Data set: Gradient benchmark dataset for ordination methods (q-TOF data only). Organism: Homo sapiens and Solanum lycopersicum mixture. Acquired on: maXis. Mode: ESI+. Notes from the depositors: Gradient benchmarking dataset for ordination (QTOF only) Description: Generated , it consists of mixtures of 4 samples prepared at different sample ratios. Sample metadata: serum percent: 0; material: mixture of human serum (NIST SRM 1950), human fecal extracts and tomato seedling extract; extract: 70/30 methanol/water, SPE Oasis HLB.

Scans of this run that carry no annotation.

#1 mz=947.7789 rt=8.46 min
485.3586 (100), 484.3519 (40), 486.3625 (35), 321.2747 (3), 487.3781 (2), 483.3835 (2), 945.5116 (2), 255.1798 (2), 309.1543 (2), 347.2316 (2), 203.1091 (1), 335.2568 (1), 365.2245 (1), 155.0707 (1)

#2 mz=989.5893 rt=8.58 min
681.3293 (100), 144.0642 (65), 313.2840 (64), 335.2620 (59)

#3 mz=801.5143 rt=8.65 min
523.2565 (100), 519.2958 (76), 799.4610 (71), 305.1714 (39), 304.2634 (34), 524.2652 (32), 520.3064 (25), 336.2624 (22), 263.2355 (20), 331.1826 (20), 663.3604 (20), 342.1593 (19), 743.4362 (19), 259.0077 (17)

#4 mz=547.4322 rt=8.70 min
311.1899 (100), 329.2011 (50), 312.1952 (22), 293.1776 (15), 330.2054 (10), 352.2168 (4), 494.0051 (4), 334.2081 (3), 294.1843 (2), 501.3258 (2), 314.1076 (2), 531.2926 (2), 513.2881 (2), 234.1502 (2)

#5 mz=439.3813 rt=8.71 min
203.1798 (100), 189.1641 (46), 191.1786 (37), 149.1334 (17), 201.1642 (16), 147.1161 (14), 205.1972 (14), 135.1155 (14), 204.1843 (13), 133.1005 (13), 249.1825 (12), 109.1001 (10), 121.1000 (10), 175.1506 (9)

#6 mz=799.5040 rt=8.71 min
491.2649 (100), 549.2657 (28), 311.1918 (28), 492.2657 (24), 523.2496 (22), 519.2913 (18), 331.1884 (16), 329.2006 (16), 797.4325 (13), 312.1959 (11), 550.2762 (10), 796.4871 (8), 703.3926 (8), 243.0870 (7)

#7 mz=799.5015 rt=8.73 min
491.2585 (100), 519.2855 (24), 492.2770 (24), 549.2823 (23), 311.1906 (22), 184.0772 (17), 127.0365 (13), 493.2712 (13), 637.4020 (13), 211.1385 (12), 173.1335 (11), 335.2552 (11), 305.1705 (10), 523.2517 (10)

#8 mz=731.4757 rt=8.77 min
519.2979 (100), 453.2105 (59), 184.0757 (44), 520.2980 (32), 335.2585 (23), 235.1325 (13), 519.2090 (12), 454.2199 (11), 145.0563 (11), 465.3167 (11), 281.2371 (9), 622.0209 (9), 275.2088 (9), 185.0781 (9)

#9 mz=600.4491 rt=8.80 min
221.1536 (100), 352.2386 (53), 165.0916 (48), 157.1013 (45), 145.1010 (44), 303.1943 (40), 203.1435 (40), 233.1525 (36), 159.1166 (34), 171.1165 (33), 185.1319 (33), 133.1011 (31), 209.1321 (28), 121.1006 (27)

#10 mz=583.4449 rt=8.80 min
221.1527 (100), 157.1012 (95), 209.1339 (73), 165.0898 (71), 145.1007 (69), 197.1354 (64), 195.1161 (62), 183.1164 (61), 173.1349 (60), 171.1157 (55), 133.1019 (54), 211.1472 (51), 203.1439 (51), 121.1009 (50)

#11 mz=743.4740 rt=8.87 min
465.2056 (100), 331.2144 (94), 519.2907 (89), 415.2366 (76), 313.2027 (40), 466.2116 (26), 520.2931 (25), 387.2452 (24), 467.2102 (21), 184.0710 (20), 349.2273 (20), 133.1020 (19), 369.2390 (17), 95.0834 (15)

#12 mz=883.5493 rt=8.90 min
627.2584 (100), 659.3590 (64), 628.2607 (34), 743.4323 (28), 721.4528 (27), 660.3878 (24), 313.2780 (21), 347.0973 (21), 744.4471 (21), 283.0150 (20), 450.2269 (15), 465.2054 (15), 660.3224 (15), 104.0616 (14)

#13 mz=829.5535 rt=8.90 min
519.2968 (100), 573.4871 (77), 827.4851 (72), 520.3000 (60), 333.2114 (49), 551.2847 (35), 552.2922 (23), 237.1184 (23), 566.5505 (21), 519.2316 (18), 478.1292 (17), 826.4737 (17), 567.5496 (17), 313.2706 (16)

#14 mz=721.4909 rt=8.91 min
335.2586 (100), 541.3904 (71), 281.1754 (62), 207.1400 (37), 542.3918 (29), 336.2605 (22), 147.1166 (21), 171.1174 (18), 261.2214 (12), 189.1259 (12), 161.1326 (11), 282.1769 (10), 145.1041 (9), 107.0844 (9)

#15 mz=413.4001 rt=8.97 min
149.0959 (100), 189.1281 (70), 150.1003 (10), 190.1306 (10), 174.1047 (9), 175.1132 (8), 203.1440 (8), 121.0998 (3), 119.0841 (3), 188.1220 (3), 161.1296 (3), 204.1437 (2), 149.1321 (1), 105.0666 (1)

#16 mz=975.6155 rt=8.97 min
681.3467 (100), 697.3416 (81), 971.5933 (74), 279.0732 (51), 535.2977 (48)

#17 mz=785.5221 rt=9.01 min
184.0736 (100), 491.2635 (36), 536.2926 (12), 535.3094 (9), 227.1253 (9), 492.2627 (9), 337.2771 (8), 191.1409 (8), 783.4916 (7), 307.2025 (7), 309.2376 (7), 275.2003 (7), 783.4399 (7), 165.1264 (7)

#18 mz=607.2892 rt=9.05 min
547.2351 (100), 548.2396 (67), 475.2166 (23), 549.2506 (15), 502.2397 (13), 476.2182 (10), 501.2347 (7), 534.2189 (7), 548.1588 (5), 531.2369 (5), 551.2734 (5), 504.2492 (5), 503.2499 (4), 551.2285 (4)

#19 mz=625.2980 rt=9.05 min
622.0291 (100), 623.0319 (32), 540.0063 (16), 477.9900 (5), 558.0178 (4), 541.0110 (4), 475.9940 (4), 393.9713 (4), 455.9870 (3), 413.9769 (3), 331.9546 (3), 415.9759 (2), 351.9605 (2), 289.9445 (2)

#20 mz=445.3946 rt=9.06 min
165.0907 (100), 149.0982 (15), 166.0969 (12), 137.0973 (8), 443.1843 (6), 205.1194 (5), 399.2284 (5), 107.0863 (4)

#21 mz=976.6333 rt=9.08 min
681.3508 (100), 973.5388 (98), 974.5479 (61), 697.3333 (58), 643.9981 (48), 698.3591 (36), 558.9014 (29)

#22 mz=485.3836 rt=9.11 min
321.2760 (100), 322.2786 (36), 483.3539 (24), 165.0913 (24), 188.0774 (15), 209.0730 (15), 261.2515 (15), 341.3093 (14), 198.0192 (14), 317.1998 (14), 174.0570 (13), 151.1424 (13), 345.2394 (12)

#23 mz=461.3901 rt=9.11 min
165.0905 (100), 164.0826 (16), 444.3538 (13), 137.0967 (12), 163.1122 (11), 166.0968 (10), 191.1097 (9), 205.1206 (9), 426.3512 (8), 203.1054 (7), 149.0965 (6), 177.0968 (6), 162.0229 (5), 189.1283 (5)

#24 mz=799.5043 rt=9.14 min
491.2600 (100), 549.2669 (44), 521.2310 (22), 331.1931 (20), 492.2628 (19), 519.2899 (17), 493.2652 (11), 243.0810 (10), 332.1895 (9), 520.3099 (7), 309.2437 (7), 781.4584 (7), 307.2277 (6), 184.0697 (6)

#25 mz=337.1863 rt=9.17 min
189.0061 (100), 174.9896 (82), 140.9835 (59), 203.0215 (48), 185.0135 (45), 143.0002 (40), 131.0011 (39), 157.0161 (36), 155.0009 (34), 153.9943 (32), 170.9961 (32), 191.0006 (30), 169.0167 (28), 199.0254 (28)

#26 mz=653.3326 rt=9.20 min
561.2526 (100), 621.2751 (50), 562.2499 (35), 622.2755 (23), 589.2434 (17), 563.2498 (13), 533.2549 (9), 530.2422 (8), 544.4158 (8), 261.2183 (8), 651.4931 (8), 534.2342 (7), 205.0908 (6), 564.2495 (6)

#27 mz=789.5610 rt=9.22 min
335.2578 (100), 275.2039 (47), 609.4514 (33), 336.2619 (27), 159.1170 (19), 349.2393 (19), 173.1288 (18), 257.1908 (18), 184.0732 (17), 145.1000 (17), 121.1008 (16), 610.4581 (13), 219.1764 (13), 627.4624 (13)

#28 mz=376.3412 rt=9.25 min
121.0639 (100), 103.0544 (13), 122.0689 (12), 93.0714 (4), 256.2729 (4), 282.2805 (2), 339.2195 (2), 283.2732 (2), 123.0707 (2), 174.9928 (2), 138.0755 (2), 151.1394 (2), 91.0510 (1)

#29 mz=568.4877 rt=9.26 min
368.3537 (100), 311.2964 (46), 369.3554 (27), 312.3024 (15), 123.1187 (12), 102.0939 (11), 284.2936 (10), 368.2767 (9), 394.3754 (7), 229.1411 (6), 124.1220 (5), 292.1299 (5), 169.1047 (5), 103.0947 (5)

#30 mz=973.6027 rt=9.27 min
970.5708 (100), 681.3529 (76), 969.5817 (52), 971.5717 (51), 682.3525 (39), 695.3225 (31), 349.2342 (23), 335.2530 (20), 811.5038 (20), 335.1935 (17), 147.1151 (17), 450.0712 (16)

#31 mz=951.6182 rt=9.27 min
335.2579 (100), 219.1742 (76), 609.4497 (55), 275.2013 (33), 336.2610 (23), 349.2385 (19), 610.4553 (19), 220.1794 (10), 350.2440 (7), 276.2012 (5), 257.1870 (5), 611.4550 (4), 337.2634 (4), 203.1457 (4)

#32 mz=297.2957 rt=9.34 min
107.0849 (100), 121.1017 (99), 135.1159 (68), 93.0699 (58), 95.0846 (57), 109.0990 (44), 97.0638 (36), 149.1327 (35), 111.0812 (25), 265.2550 (24), 125.0973 (22), 247.2402 (21), 97.1031 (21), 163.1456 (17)

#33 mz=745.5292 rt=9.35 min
307.2278 (100), 259.2062 (70), 583.4348 (70), 333.2438 (36), 584.4401 (29), 308.2306 (21), 121.1003 (17), 147.1153 (17), 213.1624 (17), 161.1325 (15), 241.1952 (15), 215.1794 (15), 135.1152 (14), 171.1158 (13)

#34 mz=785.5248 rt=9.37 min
491.2603 (100), 535.2872 (35), 184.0733 (34), 492.2633 (25), 536.2922 (10), 335.2592 (9), 275.2025 (8), 317.2063 (6), 307.2218 (5), 507.2544 (5), 233.1872 (4), 349.2393 (4), 404.2861 (4), 519.2998 (3)

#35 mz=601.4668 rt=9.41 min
221.1531 (100), 165.0902 (53), 145.1003 (47), 233.1563 (45), 171.1173 (45), 303.1933 (41), 121.1015 (38), 352.2357 (37), 133.0979 (36), 159.1201 (36), 195.1157 (32), 209.1330 (32), 157.1008 (30), 183.1166 (30)

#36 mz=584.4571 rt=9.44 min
145.1007 (100), 157.1023 (80), 119.0849 (63), 209.1320 (57), 183.1174 (55), 197.1297 (54), 143.0848 (52), 159.1192 (51), 195.1165 (48), 199.1500 (48), 223.1487 (47), 185.1314 (46), 121.1000 (46), 147.1162 (45)

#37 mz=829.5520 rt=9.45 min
519.2986 (100), 551.2847 (80), 573.4895 (31), 520.2952 (30), 333.2053 (29), 552.2883 (29), 566.5486 (24), 243.0860 (15), 507.4069 (13), 331.1887 (13), 335.2621 (12), 184.8851 (11), 521.3051 (10), 567.5580 (10)

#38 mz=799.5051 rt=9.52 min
491.2614 (100), 781.4448 (85), 331.1898 (51), 701.3892 (39), 782.4477 (37), 549.2705 (28), 492.2656 (24), 184.0728 (18), 637.3991 (17), 313.1862 (17), 783.4591 (14), 563.2762 (14), 314.1800 (11), 702.4066 (11)

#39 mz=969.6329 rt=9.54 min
829.5057 (100), 335.2555 (81), 713.3463 (81), 163.1538 (79), 659.3655 (77), 714.3590 (75), 799.4727 (64), 830.5284 (53), 551.2709 (50), 443.1693 (47), 815.0590 (46), 660.3828 (44), 366.2761 (44), 553.2842 (43)

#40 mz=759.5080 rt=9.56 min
184.0729 (100), 307.2287 (17), 173.0411 (14), 647.4927 (12), 121.0996 (8), 275.2150 (7), 273.1860 (7), 147.1158 (6), 151.1139 (5), 85.0614 (5), 614.5081 (5), 171.1153 (5), 251.1213 (5), 279.0182 (4)

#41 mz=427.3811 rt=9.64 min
165.0911 (100), 205.1210 (21), 191.1072 (20), 177.0915 (18), 166.0939 (12), 163.1114 (12), 149.0966 (11), 203.1054 (11), 175.1127 (7), 189.0921 (5), 137.0981 (5), 219.1403 (5), 203.1449 (5), 189.1272 (4)

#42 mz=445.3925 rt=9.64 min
165.0921 (100), 205.1214 (32), 191.1071 (23), 149.0960 (23), 203.1079 (16), 163.1114 (13), 177.0895 (12), 219.1393 (9), 166.0934 (8), 217.1232 (8), 187.1106 (7), 231.1377 (7), 427.3568 (6), 137.0947 (6)

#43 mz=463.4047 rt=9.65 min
165.0910 (100), 205.1226 (25), 191.1071 (16), 203.1073 (14), 177.0917 (14), 427.3553 (13), 149.0968 (13), 166.0944 (9), 231.1392 (9), 163.1120 (8), 219.1386 (7), 175.1104 (6), 201.1295 (5), 203.1436 (5)

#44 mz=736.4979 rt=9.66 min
308.0910 (100), 179.0488 (84), 165.0907 (76), 233.0582 (30), 162.0222 (25), 309.0922 (8), 166.0936 (7), 291.0616 (6), 310.0903 (6), 181.0466 (5), 485.3514 (5), 556.4540 (5), 205.1144 (4), 306.2805 (4)

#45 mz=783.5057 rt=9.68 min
184.0729 (100), 491.2592 (46), 355.2629 (23), 485.3670 (19), 492.2685 (16), 505.2401 (15), 519.2929 (15), 533.2765 (10), 315.1880 (10), 121.1008 (10), 356.2649 (8), 507.2649 (8), 161.0973 (8), 243.0798 (8)

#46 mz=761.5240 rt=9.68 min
219.1748 (100), 307.2282 (95), 184.0731 (60), 581.4201 (30), 308.2302 (22), 275.2007 (22), 485.3554 (17), 220.1764 (14), 185.0784 (12), 119.0856 (12), 349.2395 (11), 582.4244 (11), 185.1333 (9), 276.2057 (9)

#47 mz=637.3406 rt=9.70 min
581.2433 (100), 525.1785 (44), 393.0854 (38), 337.0245 (36), 582.2407 (31), 552.2704 (16), 526.1854 (12), 147.1172 (11), 338.0252 (9), 469.1192 (8), 394.0902 (7), 239.0492 (7), 553.2734 (6), 583.2460 (5)

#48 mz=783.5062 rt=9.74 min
491.2611 (100), 184.0734 (90), 533.2716 (43), 315.1924 (35), 492.2693 (31), 507.2531 (29), 519.2932 (27), 307.2259 (21), 534.2800 (12), 231.1794 (10), 213.1618 (9), 335.2571 (9), 133.0999 (8), 508.2585 (8)

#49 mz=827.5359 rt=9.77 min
519.2959 (100), 331.1885 (32), 549.2900 (30), 567.5558 (23), 566.5046 (22), 566.5418 (19), 520.3087 (19), 137.1291 (16), 825.4954 (16), 335.2560 (16), 413.2066 (16), 399.3312 (15), 283.1092 (15), 435.0964 (15)

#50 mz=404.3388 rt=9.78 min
120.0802 (100), 121.0831 (17), 166.0867 (13), 150.9597 (7), 117.9597 (7), 288.9299 (7), 84.9647 (6), 331.9577 (6), 111.0837 (6), 121.1043 (6), 133.1014 (5), 243.0976 (5), 270.9357 (5), 149.1335 (5)

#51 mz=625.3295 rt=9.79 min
622.0291 (100), 623.0323 (30), 540.0067 (14), 623.2867 (10), 477.9936 (7), 558.0178 (6), 541.0099 (5), 591.2637 (5), 531.2399 (4), 549.2515 (4), 559.2355 (4), 393.9715 (4), 475.9948 (3), 413.9785 (3)

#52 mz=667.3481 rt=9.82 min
575.2670 (100), 622.0249 (45), 576.2712 (33), 635.2873 (31), 636.3036 (12), 558.0087 (8), 603.2592 (8), 540.0135 (7), 577.2352 (7), 87.1021 (6), 607.2846 (6), 623.0317 (6), 119.0905 (6), 506.7980 (6)

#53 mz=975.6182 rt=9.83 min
681.3511 (100), 971.5624 (63), 111.1231 (61), 813.5197 (53), 697.3290 (51)

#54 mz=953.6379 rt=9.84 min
335.2573 (100), 336.2620 (28), 277.2183 (23), 611.4709 (22), 351.2469 (22), 161.1326 (10), 135.1154 (10), 187.1482 (10), 149.1306 (9), 121.1010 (9), 612.4808 (9), 147.1164 (8), 783.4568 (8), 337.2633 (7)

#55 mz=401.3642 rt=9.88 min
137.0592 (100), 177.0903 (38), 191.1060 (14), 163.0753 (12), 138.0623 (7), 178.0948 (4), 151.0743 (4), 109.0637 (3), 192.1059 (3), 149.0972 (3), 115.9628 (2), 121.0643 (2), 164.0782 (2), 133.9729 (2)

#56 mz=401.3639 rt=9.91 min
137.0593 (100), 177.0913 (32), 163.0756 (11), 191.1074 (11), 138.0634 (8), 109.0644 (5), 151.0749 (4), 178.0950 (3), 149.0965 (3), 121.0643 (2), 192.1123 (1), 162.0665 (1), 135.0789 (1)

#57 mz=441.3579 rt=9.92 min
158.0339 (100), 305.2832 (47), 306.2881 (13), 199.0744 (13), 159.0364 (12), 160.0472 (8), 422.3161 (8), 200.0783 (7), 228.1042 (4), 303.2731 (4), 163.1091 (4), 213.0913 (3), 176.0410 (3), 412.2926 (3)

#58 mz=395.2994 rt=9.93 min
189.0054 (100), 174.9894 (83), 176.9873 (25), 177.0063 (24), 191.0018 (22), 131.0003 (22), 167.0350 (22), 170.9939 (21), 173.0114 (21), 145.0164 (19), 185.0114 (18), 116.9756 (18), 203.0231 (18), 148.9622 (17)

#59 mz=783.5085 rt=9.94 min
505.2397 (100), 184.0737 (88), 519.2947 (61), 506.2426 (36), 287.1665 (22), 441.3374 (21), 520.2964 (21), 440.3275 (12), 507.1765 (11), 185.0772 (8), 288.1639 (8), 335.2602 (8), 621.4120 (8), 769.4082 (7)

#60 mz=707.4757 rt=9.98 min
211.1348 (100), 335.2601 (74), 193.1228 (43), 545.3830 (39), 212.1364 (21), 285.1690 (20), 261.2270 (20), 184.0738 (18), 135.1147 (16), 429.2180 (15), 165.1259 (14), 173.1333 (14), 267.1629 (13), 689.4176 (13)
